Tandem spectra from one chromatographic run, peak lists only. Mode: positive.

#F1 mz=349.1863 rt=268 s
Peak m/z	347.185	229.112	248.133	295.896	331.217	329.242	167.109	131.083	342.766	182.150	155.104	347.154	187.116	346.869	283.018	294.208	330.189	196.169	311.218	312.209	318.131	209.113	251.115	275.205	333.218	113.099	308.269	170.107	201.147	249.103	307.061	254.015	322.935
RelativeIntensity	100	93	90	85	85	83	81	76	73	71	69	69	68	68	66	64	64	61	58	56	56	54	54	53	51	49	47	46	39	37	30	29	29

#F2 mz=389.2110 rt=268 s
Peak m/z	389.216	220.119	281.844	167.065	125.132	383.870	133.068	161.100	254.180	149.028	143.043	175.075	193.090	358.146	120.878	240.067	297.184	261.190	209.090	370.197	265.077	235.094	313.156	322.784	177.949	213.039	276.064	281.140	208.083	221.077	297.085	195.236	335.235	384.455	294.005	385.142
RelativeIntensity	100	21	20	19	18	17	17	17	17	16	16	16	16	16	15	15	15	14	14	13	13	13	13	13	12	12	12	12	12	11	11	11	11	10	8	8

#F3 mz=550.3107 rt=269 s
Peak m/z	295.704	377.095	243.158	533.811	365.190	124.081	535.329	206.093	191.062	193.156	544.802	199.132	227.140	249.081	495.310	530.303	534.220	547.324	163.112	181.080	272.829	335.159	550.310	265.132	311.155	337.162	369.172	486.583	536.339	265.083	267.171	352.175	294.271	435.196	385.861	435.441
RelativeIntensity	100	100	97	94	90	89	89	87	86	86	84	81	81	79	79	78	78	78	76	76	76	76	76	75	75	75	75	75	75	73	73	73	71	71	70	70

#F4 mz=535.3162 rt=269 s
Peak m/z	535.311	533.291	460.230	533.257	400.244	395.230	349.148	318.184	195.083	323.180	299.081	284.101	501.286	473.116	349.234	387.203	386.241	439.687	389.239	379.223	526.657	475.265	479.196	209.141	163.109	234.149	273.145	337.108	502.298	96.102	493.531	177.088	213.173	351.171	203.033	301.164
RelativeIntensity	100	44	37	37	35	35	32	31	30	30	29	28	28	28	27	27	27	26	25	25	25	24	24	23	23	23	23	23	23	22	22	22	22	22	20	20

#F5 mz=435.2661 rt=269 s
Peak m/z	435.264	433.251	377.201	215.834	347.143	217.149	419.266	218.995	315.153	219.222	433.196	331.112	415.266	335.184	250.947	295.187	337.204	205.128	249.185	397.124	417.266	432.306	429.773	321.177	165.019	207.097	194.062	268.148	433.167	245.151	274.162	346.183	370.056	291.193	317.138	332.798
RelativeIntensity	100	23	21	20	19	17	17	17	17	16	16	16	15	15	14	14	14	14	14	14	14	14	14	13	13	13	13	13	13	12	12	12	12	12	12	11

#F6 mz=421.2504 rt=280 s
Peak m/z	419.239	265.190	361.192	421.253	225.132	375.250	248.127	379.073	156.112	263.175	107.900	317.081	149.061	316.136	403.208	331.250	332.069	173.061	280.133	279.118	410.123	193.084	97.135	203.118	235.165	387.258	234.143	261.106	389.196	213.112	383.215	125.098	141.070	190.076	219.086	249.116
RelativeIntensity	100	41	41	39	39	37	36	36	34	34	33	33	32	32	32	31	31	31	31	29	29	27	26	26	26	26	26	26	26	25	25	24	24	24	24	24

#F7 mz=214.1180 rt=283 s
Peak m/z	214.121	90.020	199.163	125.988	107.038	123.116	171.994	153.956	121.099	195.130	126.008	83.096	172.940
RelativeIntensity	100	31	31	31	27	27	27	22	21	21	9	4	4

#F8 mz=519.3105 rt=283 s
Peak m/z	267.149	517.288	517.305	326.255	267.178	403.248	347.169	419.202	507.486	237.165	307.162	132.110	501.001	512.277	263.120	496.733	516.316	501.262	133.082	167.104	408.215	451.264	451.721	125.983	291.145	349.241	355.826	433.254	436.242	511.273	224.061	357.175	446.735	499.256	185.128	280.159
RelativeIntensity	100	90	82	81	71	70	68	67	66	64	64	60	60	60	59	59	58	56	55	55	55	55	55	53	53	53	53	53	53	53	52	52	52	52	51	51

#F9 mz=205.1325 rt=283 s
Peak m/z	205.133	184.106	149.020	179.108	188.947	137.100	164.026	149.976	197.003
RelativeIntensity	100	45	36	31	31	28	27	26	25

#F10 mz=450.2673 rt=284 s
Peak m/z	389.204	413.112	249.150	415.246	173.069	226.738	247.101	447.237	227.176	245.142	273.204	287.176	340.148	237.144	439.199	352.231	417.265	205.114	151.070	155.072	337.089	437.016	248.131	291.159	311.176	405.245	160.124	162.069	207.140	207.785	303.226	413.249	419.247	245.068	276.196	305.880
RelativeIntensity	100	100	93	91	82	82	81	81	79	79	79	79	79	77	77	75	75	74	72	72	72	72	70	68	68	68	67	67	67	67	67	65	65	63	63	63

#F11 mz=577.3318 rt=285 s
Peak m/z	577.327	575.324	561.335	211.112	401.208	155.077	105.029	338.102	425.292	279.194	507.114	96.090	276.166	339.113	363.198	365.132	448.319	501.242	547.319	410.132	188.100	361.185	289.071	336.191	337.097	365.247	417.244	461.238	557.385	521.322	333.176	378.210	387.196	574.300	280.156	402.250
RelativeIntensity	100	35	32	29	28	28	27	26	26	25	25	24	24	24	24	24	23	23	23	23	22	22	21	21	21	21	21	21	21	21	20	20	20	20	20	20

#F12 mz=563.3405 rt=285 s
Peak m/z	563.348	561.349	561.315	545.309	387.196	384.651	374.222	554.480	219.134	405.201	463.271	560.340	545.272	233.073	517.082	280.090	251.127	528.358	273.099	338.095	405.249	524.102	93.086	261.074	367.114	143.100	290.138	340.126	539.191	306.200	349.673	455.163	548.241	305.160	325.171	248.080
RelativeIntensity	100	61	52	35	34	32	32	31	29	28	27	27	26	25	25	25	24	24	24	24	24	23	22	22	22	22	22	22	22	21	21	21	21	21	21	20

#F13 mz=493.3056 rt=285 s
Peak m/z	491.259	227.161	442.183	271.168	464.454	411.193	457.191	171.077	338.406	335.176	450.792	333.700	224.132	473.289	439.462	491.173	385.147	178.923	180.976	253.137	338.044	407.295	459.257	143.096	435.279	152.117	179.106	219.119	236.957	385.225	301.112	446.243	457.314	473.662	485.228	269.039
RelativeIntensity	100	57	43	41	41	39	37	36	36	34	34	34	32	32	32	32	31	30	30	30	29	29	29	28	28	27	27	27	27	27	26	26	26	26	26	26

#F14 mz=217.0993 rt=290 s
Peak m/z	177.087	202.100	128.031	159.103	199.160	100.861	137.091	175.106	215.127
RelativeIntensity	100	48	35	32	32	31	29	26	20

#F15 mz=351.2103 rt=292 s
Peak m/z	351.211	349.198	349.142	181.083	301.108	149.131	329.650	349.077	286.016	155.823	264.112	330.681	132.060	295.088	333.212	95.088	233.151	323.170	341.224	139.004	296.135	297.174	313.113	313.240	113.059	141.084	164.115	187.102	254.142	300.760	287.206	289.050	247.062	270.192	290.032	349.235
RelativeIntensity	100	31	27	14	13	13	12	12	12	12	12	12	11	11	11	11	11	11	11	10	10	10	10	10	9	9	9	9	8	8	8	8	8	7	7	7

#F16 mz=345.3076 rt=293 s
Peak m/z	163.075	307.134	297.095	329.239	311.234	200.846	205.014	297.171	327.176	149.095	343.212	294.152	308.758	297.030	309.199	327.233	343.199	121.099	201.148	259.103	291.213	325.184	338.171	203.067	245.086	287.098	105.037	247.131	245.937	93.078	253.181
RelativeIntensity	100	68	62	59	56	54	51	49	47	46	46	45	44	42	42	41	40	36	36	35	35	35	35	34	33	33	31	27	23	18	13

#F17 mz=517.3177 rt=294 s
Peak m/z	261.109	517.313	121.066	197.123	353.299	362.218	279.161	291.159	398.132	491.274	90.917	360.439	361.211	458.297	459.287	470.228	333.212	503.306	238.030	392.256	407.214	462.337	389.184	461.802	481.302	425.271	437.311	515.262	177.162	184.076	219.172	461.223	515.330	156.069	467.246	480.255
RelativeIntensity	100	81	59	56	54	54	53	53	51	51	49	49	49	46	46	46	45	45	43	43	43	43	42	41	41	40	40	40	39	39	39	39	39	38	38	38

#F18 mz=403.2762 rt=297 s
Peak m/z	226.216	227.218	270.242	403.276	400.658	124.991	293.115	265.070	361.233	168.073	259.161	185.079	199.056	302.035	375.188	271.243	273.227	269.754	401.184	228.216	125.025	227.257	370.258	273.174	227.125	364.992	185.128	217.026	249.084	251.127	110.107	229.151	289.132	386.100	148.081	309.206
RelativeIntensity	100	44	31	17	17	15	15	13	12	12	12	12	11	11	11	11	11	11	11	10	10	10	10	10	9	9	9	9	9	9	8	8	8	8	8	8

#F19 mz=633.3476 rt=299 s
Peak m/z	633.356	268.151	345.158	472.921	539.066	351.096	595.314	195.108	431.239	398.188	425.214	409.189	345.236	382.199	543.062	562.136	571.328	630.336	369.195	435.125	450.128	477.286	183.067	366.142	555.324	198.972	365.141	387.188	392.205	487.237	561.320	608.346	250.182	341.209	500.079	516.308
RelativeIntensity	100	36	36	36	34	33	32	32	31	30	30	29	29	29	29	29	29	28	27	27	27	27	27	27	27	26	26	26	26	26	26	26	25	25	25	25

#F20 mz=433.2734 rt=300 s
Peak m/z	431.194	336.797	205.130	430.231	125.098	233.115	93.068	245.144	325.160	431.731	137.056	235.152	319.190	329.188	255.219	286.764	414.263	199.152	397.834	205.094	219.104	331.152	257.140	367.200	291.152	306.183	307.106	309.182	271.152	397.283	153.966	371.251	218.109	378.260	107.081	143.107
RelativeIntensity	100	98	94	90	87	86	83	83	79	79	78	76	76	76	75	75	75	73	73	71	71	71	70	70	68	68	68	68	67	65	63	63	62	62	60	60

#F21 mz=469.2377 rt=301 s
Peak m/z	453.268	469.243	267.135	337.093	292.169	197.079	307.183	455.273	239.051	235.097	349.200	181.120	311.144	335.181	351.006	467.287	207.094	451.302	466.255	467.271	339.201	467.229	376.079	453.949	435.266	253.150	268.888	377.203	399.070	420.050	431.243	157.103	293.166	295.235	451.400	341.213
RelativeIntensity	100	68	62	54	52	51	49	48	47	46	44	43	43	43	41	41	40	40	40	40	38	38	37	37	36	35	35	35	35	35	34	32	32	32	32	31

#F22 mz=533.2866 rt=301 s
Peak m/z	261.109	277.080	531.293	294.879	531.355	378.716	455.146	515.289	227.131	530.360	265.177	435.262	173.126	377.215	291.142	310.159	171.103	249.191	334.234	466.278	262.109	531.427	143.107	291.088	335.185	337.242	150.049	245.130	475.278	477.302	529.616	108.999	101.057	175.064	321.173	373.193
RelativeIntensity	100	89	86	84	79	77	77	77	71	70	66	66	64	64	63	63	60	60	60	59	57	57	56	56	56	56	51	51	51	51	51	50	49	49	49	49

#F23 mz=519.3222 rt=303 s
Peak m/z	517.311	519.321	517.270	516.282	283.079	303.119	345.136	373.218	353.102	244.999	279.214	487.229	499.230	282.209	307.113	504.302	237.135	156.929	326.126	374.210	432.257	233.155	249.066	261.113	315.167	353.281	432.679	235.092	245.869	285.926	317.234	501.325	503.333	290.175
RelativeIntensity	100	68	52	25	24	23	23	23	23	22	22	22	22	21	21	21	21	20	20	20	20	20	20	20	19	19	19	19	19	18	18	18	18	18

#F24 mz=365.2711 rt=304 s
Peak m/z	147.126	223.138	259.138	356.168	239.109	308.290	243.146	264.951	221.047	223.094	281.073	323.232	229.187	332.196	135.113	261.061	150.052	219.169	334.227	281.704	323.028	363.216	363.176	240.240	338.099	289.968	352.403	363.268	191.076	253.033	289.105	307.281	307.145	95.090	227.095	242.811
RelativeIntensity	100	87	87	87	85	85	82	82	80	80	79	79	75	75	74	74	72	72	72	69	69	67	62	57	57	56	56	52	51	44	44	44	43	39	31	31

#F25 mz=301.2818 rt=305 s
Peak m/z	240.232	299.184	241.234	301.285	163.069	262.078	258.095	150.171	126.984	284.172	228.098	108.068	119.082	156.077	205.779	280.960	295.136	234.092	177.090	183.135	232.034	269.088	82.008	260.884	283.102	139.142	252.017	168.057	88.905	240.194	242.237	277.093
RelativeIntensity	100	40	28	24	7	7	6	6	6	6	5	5	5	5	5	5	5	5	5	5	5	5	5	5	5	4	4	4	4	4	4	4

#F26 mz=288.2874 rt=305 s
Peak m/z	288.290	106.082	261.895	166.937	237.105	286.301	231.144	211.943	235.201	186.903	211.135	215.054	241.238	242.243	225.164	244.871
RelativeIntensity	100	16	11	9	9	9	8	8	8	7	7	7	7	6	5	5

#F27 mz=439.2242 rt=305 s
Peak m/z	436.268	261.061	352.945	145.110	295.187	239.131	367.831	399.164	219.140	229.136	105.035	300.163	350.667	107.081	175.151	313.677	358.998	403.244	135.110	141.086	281.053	179.109	313.142	115.036	208.104	256.215	302.294	336.191	437.699	238.049	383.239	355.177	203.072	324.883	338.113	380.101
RelativeIntensity	100	71	67	62	60	58	58	57	56	55	53	52	50	49	49	49	49	49	48	48	48	47	47	45	45	45	45	45	45	42	41	37	36	36	36	36

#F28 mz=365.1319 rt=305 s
Peak m/z	365.136	363.183	349.239	149.132	349.178	339.223	363.208	292.169	177.156	105.035	153.088	251.904	251.156	305.194	322.116	359.971	223.171	329.206	117.068	281.187	319.197	250.132	247.122	285.102	184.141	164.074	293.122	363.249	182.075	224.016
RelativeIntensity	100	25	15	14	14	13	13	12	12	12	12	11	10	10	10	10	9	9	9	9	8	8	8	8	8	7	6	5	5	4

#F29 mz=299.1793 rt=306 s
Peak m/z	240.231	257.250	181.088	279.154	239.898	269.091	137.133	155.191	167.035	237.183	241.235	105.039	111.079	206.099	250.941	145.124	235.006	121.064	149.129	274.248	281.170	190.839	257.191	297.239	297.188	240.928	238.030	294.056
RelativeIntensity	100	95	39	33	31	30	30	29	28	28	27	25	25	25	25	24	24	23	22	22	20	19	18	18	18	15	13	13

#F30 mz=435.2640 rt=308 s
Peak m/z	435.268	418.274	178.925	379.193	433.243	188.911	301.105	323.124	399.240	433.294	329.141	228.128	401.236	393.116	357.205	399.130	319.019	380.248	319.154	253.102	293.173	175.112	432.712	303.198	141.093	300.022	162.089	339.227	359.141	159.814	253.077	292.189	266.199	414.281	353.195	360.209
RelativeIntensity	100	35	34	34	33	32	32	30	30	30	29	29	29	28	27	27	26	25	25	24	24	23	23	22	22	21	20	20	19	18	18	18	17	17	17	17

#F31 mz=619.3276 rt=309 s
Peak m/z	617.359	413.212	227.121	581.306	605.668	349.196	282.951	385.216	583.315	586.330	354.157	415.245	616.013	401.120	483.033	581.376	600.321	199.177	417.215	438.065	263.201	165.085	587.917	125.100	171.095	291.162	338.893	417.244	175.114	433.176	607.791	162.140	442.500	601.320	463.283	586.836
RelativeIntensity	100	81	72	64	63	61	59	55	54	53	52	51	51	50	50	50	50	49	49	49	48	47	47	46	46	46	46	46	45	45	45	44	44	44	43	43

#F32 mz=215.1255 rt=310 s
Peak m/z	194.117	193.125	177.162	191.021	129.024	193.098	185.106	157.118	173.095	179.147	105.054	162.137	211.013	125.094	195.139	181.026	106.074	213.106	195.169	179.215	197.146	207.177
RelativeIntensity	100	92	82	79	74	74	72	71	71	69	67	67	66	64	61	57	56	56	54	48	44	36

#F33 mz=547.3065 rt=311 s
Peak m/z	511.306	545.252	401.212	529.297	530.298	486.087	545.319	547.303	251.129	144.061	515.236	317.170	199.082	213.113	309.318	359.238	401.284	181.013	231.118	533.291	254.117	373.228	483.274	400.236	229.118	359.196	415.205	369.230	531.275	544.328	389.207	545.639	418.794	525.976	167.027	337.108
RelativeIntensity	100	68	64	61	61	56	56	55	50	49	48	46	45	45	45	45	45	43	43	43	41	40	40	39	39	39	39	38	38	38	37	37	36	36	35	35

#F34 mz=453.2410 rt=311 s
Peak m/z	453.247	410.297	153.164	165.088	195.122	445.251	305.173	450.251	247.084	451.317	438.248	121.095	261.109	380.240	384.767	301.212	353.210	451.236	135.080	355.139	139.109	365.121	419.251	435.328	317.156	372.737	225.106	233.154	262.997	339.245	391.240	207.137	351.215	353.247	237.067	402.277
RelativeIntensity	100	43	40	40	40	39	38	37	36	36	34	33	33	33	32	31	31	31	28	28	27	27	27	27	27	26	25	25	25	25	25	23	23	22	21	20

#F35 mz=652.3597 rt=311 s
Peak m/z	652.363	649.350	650.374	284.121	267.119	649.533	454.165	380.225	329.199	608.331	155.101	171.165	253.136	171.142	271.158	308.982	310.972	325.116	589.249	505.108	641.364	525.287	637.865	649.881	650.124	650.783	199.132	317.276	425.271	109.071	457.207	475.278	536.186	616.310	209.112	347.157
RelativeIntensity	100	47	38	26	25	25	24	23	22	22	21	21	21	20	20	20	20	20	20	20	20	19	19	19	19	19	19	19	19	18	18	18	18	18	18	18

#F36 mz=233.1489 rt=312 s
Peak m/z	233.152	206.107	209.092	95.053	76.063	192.101	192.131	197.107	111.078	115.061	200.105	171.142	231.159	179.992	173.066
RelativeIntensity	100	32	31	29	28	27	27	26	24	23	21	19	19	17	8

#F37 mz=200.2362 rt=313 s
Peak m/z	200.236	82.909	191.828	181.016	137.135	182.971	105.066	175.969	167.030	109.101	183.003	155.109	173.113	183.135	183.095
RelativeIntensity	100	18	17	17	16	16	14	14	14	13	12	10	10	10	4

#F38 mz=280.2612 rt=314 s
Peak m/z	280.259	278.175	165.131	233.784	278.118	251.194	165.971	261.126	123.071	195.133	197.966	163.021	209.078	250.264	278.244	147.114	167.081	217.018	211.040	137.031	182.116	220.911	270.863	121.090	165.802
RelativeIntensity	100	54	50	38	37	34	33	33	32	31	29	27	27	27	26	25	23	22	21	20	20	18	18	6	4

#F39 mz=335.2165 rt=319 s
Peak m/z	335.217	333.167	333.207	329.199	185.133	273.905	333.325	240.151	277.179	235.134	290.189	127.964	125.056	155.089	219.974	289.159	317.202	205.077	269.140	317.177	291.129	136.933
RelativeIntensity	100	20	18	10	8	8	8	8	7	6	6	6	6	6	6	6	6	5	5	5	5	5

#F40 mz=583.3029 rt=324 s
Peak m/z	583.304	171.136	415.230	474.051	543.664	579.798	97.909	129.069	337.220	417.667	123.041	171.095	581.415	270.146	214.060	469.136	546.182	123.109	175.117	201.151	315.188	416.260	451.222	413.208	235.048	249.304	367.266	374.213	436.271	581.302	411.297	573.623	407.246	411.184	568.239	447.239
RelativeIntensity	100	49	48	44	43	42	41	41	41	41	39	39	39	38	37	37	37	36	36	36	36	35	35	33	32	32	32	31	31	31	31	31	30	30	30	29

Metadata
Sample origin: Homo sapiens
Acquired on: maXis
Clinical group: healthy
Material: skin swab
Method: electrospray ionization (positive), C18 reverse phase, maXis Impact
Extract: ethanol-water (1:1)
Dataset: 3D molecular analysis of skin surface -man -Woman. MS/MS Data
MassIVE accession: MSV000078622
